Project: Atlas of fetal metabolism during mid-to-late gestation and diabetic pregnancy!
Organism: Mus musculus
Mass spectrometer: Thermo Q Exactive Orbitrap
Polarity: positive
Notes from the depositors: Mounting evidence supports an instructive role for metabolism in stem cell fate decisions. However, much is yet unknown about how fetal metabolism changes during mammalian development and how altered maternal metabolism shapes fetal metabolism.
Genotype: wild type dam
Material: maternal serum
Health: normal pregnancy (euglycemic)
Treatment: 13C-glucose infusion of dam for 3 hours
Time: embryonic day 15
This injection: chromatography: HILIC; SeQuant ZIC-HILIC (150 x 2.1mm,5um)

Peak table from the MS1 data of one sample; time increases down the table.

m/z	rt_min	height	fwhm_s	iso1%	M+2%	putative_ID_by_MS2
590.359	1.31	1.4e6	9	-	-
290.188	1.36	8.6e5	20	-	-
384.581	1.36	7.6e5	15	82	-
672.340	1.36	5.4e5	12	-	-
504.322	1.41	4.5e7	23	31	5
654.330	1.41	1.2e7	17	37	8
256.850	1.41	2.8e6	14	40	-
389.252	1.41	2.6e6	12	70	-
294.860	1.41	2.2e6	12	58	-
441.786	1.41	2.0e6	20	39	-
904.588	1.41	1.9e6	14	46	-
351.242	1.41	1.9e6	17	76	-
292.191	1.41	1.5e6	14	-	-
487.295	1.41	1.3e6	20	31	-
638.335	1.41	1.1e6	25	-	-
362.985	1.41	9.9e5	12	-	-
327.336	1.41	9.6e5	20	-	-
483.645	1.41	9.5e5	17	-	-
637.302	1.41	8.7e5	14	-	-
72.703	1.41	7.1e5	12	-	-
263.934	1.41	6.7e5	12	-	-
540.424	1.41	6.0e5	31	-	-
350.206	1.41	5.3e5	12	-	-
359.481	1.41	5.1e5	12	-	-
792.551	1.41	4.6e5	25	-	-
576.368	1.41	4.3e5	12	-	-
782.566	1.46	1.1e7	25	53	20
834.598	1.46	8.3e6	25	57	18	PC 40:6, C48H84NO8P [M+H]+
768.566	1.46	6.5e6	20	50	16
282.407	1.46	4.8e6	14	12	-
384.771	1.46	4.1e6	22	43	-
918.574	1.46	3.4e6	20	57	20
300.198	1.46	2.3e6	22	41	-
89.618	1.46	1.5e6	20	-	-
526.359	1.46	1.4e6	17	52	-
583.375	1.46	1.3e6	17	67	-
434.779	1.46	1.2e6	17	43	-
756.551	1.46	1.1e6	22	57	-
563.711	1.46	9.4e5	22	-	-
832.583	1.46	8.2e5	20	63	-
445.634	1.46	8.0e5	14	66	-
89.729	1.46	7.0e5	25	-	-
767.555	1.46	5.0e5	14	-	-
804.550	1.46	4.8e5	28	-	-
86.951	1.46	4.8e5	31	-	-
336.566	1.46	4.4e5	9	-	-
312.325	1.46	4.0e5	36	-	-
85.396	1.46	4.0e5	25	-	-
92.732	1.46	3.6e5	14	-	-
84.396	1.46	3.4e5	28	-	-
806.566	1.51	2.7e7	25	53	20	PC 38:6, C46H80NO8P [M+H]+
758.567	1.51	1.5e7	28	47	22	PC 34:2, C42H80NO8P [M+H]+
810.598	1.51	6.8e6	28	52	17	PC 38:4, C46H84NO8P [M+H]+
310.309	1.51	5.5e6	34	22	-
786.598	1.51	4.7e6	28	63	16
764.520	1.51	1.7e6	20	55	-
282.252	1.51	1.3e6	31	-	-
282.239	1.51	1.2e6	22	-	-
293.190	1.51	1.1e6	25	-	-
142.122	1.51	9.2e5	45	-	-
383.763	1.51	7.5e5	14	-	-
619.610	1.51	6.8e5	28	-	-
611.533	1.51	6.4e5	25	-	-
338.340	1.51	5.3e5	34	-	-
667.947	1.51	5.2e5	25	-	-
301.320	1.51	5.1e5	28	-	-
72.044	1.51	4.6e5	14	-	-
90.066	1.51	3.7e5	28	-	-
299.359	1.51	3.3e5	57	-	-
282.152	1.55	7.9e6	22	-	-
282.224	1.55	7.1e6	45	19	-
591.580	1.55	7.0e6	31	44	-
282.326	1.55	5.8e6	11	-	-
563.503	1.55	3.8e6	25	39	-
563.194	1.55	3.4e6	14	38	-
282.291	1.55	2.8e6	36	-	-
282.313	1.55	2.1e6	11	-	-
280.138	1.55	2.1e6	22	-	-
466.174	1.55	2.0e6	22	-	-
282.248	1.55	1.8e6	17	-	-
282.346	1.55	1.5e6	17	-	-
362.757	1.55	9.4e5	31	-	-
563.464	1.55	8.7e5	33	-	-
599.388	1.55	8.5e5	25	-	-
280.392	1.55	8.2e5	22	-	-
84.285	1.55	8.0e5	25	-	-
416.226	1.55	7.6e5	22	-	-
561.180	1.55	7.5e5	22	-	-
780.551	1.55	7.4e5	28	57	-
668.453	1.55	7.3e5	28	-	-
468.189	1.55	6.5e5	19	-	-
561.384	1.55	6.2e5	28	104	-
212.200	1.55	5.8e5	36	-	-
128.107	1.55	5.4e5	22	-	-
141.136	1.55	4.6e5	33	-	-
451.162	1.55	4.6e5	11	-	-
247.234	1.55	4.4e5	11	-	-
97.100	1.55	4.1e5	22	-	-
299.167	1.55	4.1e5	28	-	-
71.085	1.55	4.1e5	33	-	-
70.820	1.55	4.0e5	33	-	-
394.351	1.55	4.0e5	14	-	-
299.247	1.55	3.6e5	42	-	-
149.132	1.55	3.6e5	25	-	-
282.278	1.60	1.0e9	33	20	2
563.549	1.60	5.9e8	31	40	8
280.263	1.60	2.7e8	31	19	2
561.534	1.60	1.3e8	31	40	-
299.304	1.60	5.2e7	42	20	2	C18H39N2O+
297.289	1.60	3.2e7	33	19	-
284.293	1.60	1.9e7	36	22	3
298.273	1.60	1.4e7	25	18	-
566.569	1.60	1.2e7	31	19	-
263.236	1.60	9.6e6	31	22	5	C18H31O+
559.518	1.60	9.3e6	25	43	-
243.182	1.60	4.4e6	33	-	-
563.904	1.60	2.7e6	28	41	-
404.217	1.60	1.9e6	28	-	-
387.192	1.60	1.8e6	22	-	-
70.569	1.60	1.8e6	33	-	-
247.241	1.60	1.7e6	33	20	-
563.182	1.60	1.6e6	25	-	-
245.225	1.60	1.6e6	31	-	-
283.408	1.60	1.4e6	28	-	-
140.885	1.60	1.2e6	31	-	-
270.242	1.60	9.8e5	25	-	-
347.289	1.60	7.8e5	25	-	-
766.552	1.60	7.8e5	17	-	-
323.304	1.60	6.9e5	25	-	-
295.273	1.60	6.2e5	28	-	-
226.216	1.60	5.9e5	31	-	-
296.294	1.60	4.7e5	28	-	-
240.231	1.60	4.6e5	22	-	-
579.543	1.60	4.5e5	20	-	-
308.294	1.60	4.5e5	31	-	-
724.962	1.60	3.9e5	20	-	-
279.158	1.60	3.6e5	39	-	-
196.169	1.60	3.5e5	33	-	-
537.534	1.64	6.5e7	28	38	6	C34H69N2O2+
256.263	1.64	4.3e7	33	17	1	Palmitamide, C16H33NO [M+H]+
404.205	1.64	4.3e7	25	23	4	C22H30NO6+
387.179	1.64	1.2e7	25	24	4
278.247	1.64	1.2e7	28	20	13
296.257	1.64	7.9e6	25	21	-
535.518	1.64	7.3e6	28	40	-
265.252	1.64	5.5e6	33	18	-
420.200	1.64	3.8e6	22	30	-
228.231	1.64	3.3e6	28	16	-
563.585	1.64	2.7e6	31	56	-
403.174	1.64	2.2e6	25	40	-
511.518	1.64	2.0e6	31	40	-
312.252	1.64	1.4e6	22	-	-
310.236	1.64	1.3e6	20	-	-
564.697	1.64	1.1e6	28	-	-
563.726	1.64	9.3e5	22	-	-
267.122	1.64	8.5e5	22	-	-
83.085	1.64	7.9e5	22	-	-
292.226	1.64	7.9e5	22	-	-
703.572	1.64	7.7e5	22	-	-
564.899	1.64	7.6e5	22	-	-
273.289	1.64	7.5e5	39	-	-
589.564	1.64	7.2e5	31	57	-
280.283	1.64	7.0e5	25	-	-
119.048	1.64	6.9e5	17	-	-
280.326	1.64	6.7e5	14	-	-
341.315	1.64	4.8e5	45	-	-
135.116	1.64	4.8e5	25	-	-
91.286	1.64	4.6e5	33	-	-
507.488	1.64	4.4e5	31	-	-
83.084	1.64	4.2e5	28	-	-
385.164	1.64	3.5e5	20	-	-
419.168	1.69	6.4e6	22	28	-	C22H27O8+
568.337	1.69	6.2e6	22	35	-	LPC 22:6, C30H50NO7P [M+H]+
509.502	1.69	3.9e6	28	40	-
283.116	1.69	3.6e6	25	-	-
294.242	1.69	3.6e6	25	18	-
282.299	1.69	2.6e6	28	-	-
401.158	1.69	2.2e6	22	20	-
316.211	1.69	1.9e6	20	-	-
280.313	1.69	1.7e6	33	-	-
200.200	1.69	1.5e6	37	-	-
481.471	1.69	1.5e6	22	-	-
485.357	1.69	1.4e6	22	-	-
280.135	1.69	1.3e6	25	24	-
188.128	1.69	1.2e6	28	-	-
526.290	1.69	1.1e6	25	-	-
242.174	1.69	1.0e6	31	-	-
198.185	1.69	1.0e6	31	-	-
170.117	1.69	9.2e5	96	-	-
283.294	1.69	8.8e5	33	-	-
272.185	1.69	8.7e5	20	-	-
276.232	1.69	8.5e5	20	-	-
561.676	1.69	5.7e5	25	-	-
585.374	1.69	5.6e5	25	-	-
70.065	1.69	5.4e5	33	-	-
577.563	1.69	4.2e5	28	-	-
524.369	1.74	1.6e7	25	33	6	LPC 18:0, C26H54NO7P [M+H]+
520.338	1.74	7.9e6	22	29	-	LPC 18:2, C26H50NO7P [M+H]+
163.132	1.74	5.0e6	17	-	-
282.148	1.74	5.0e6	25	20	-
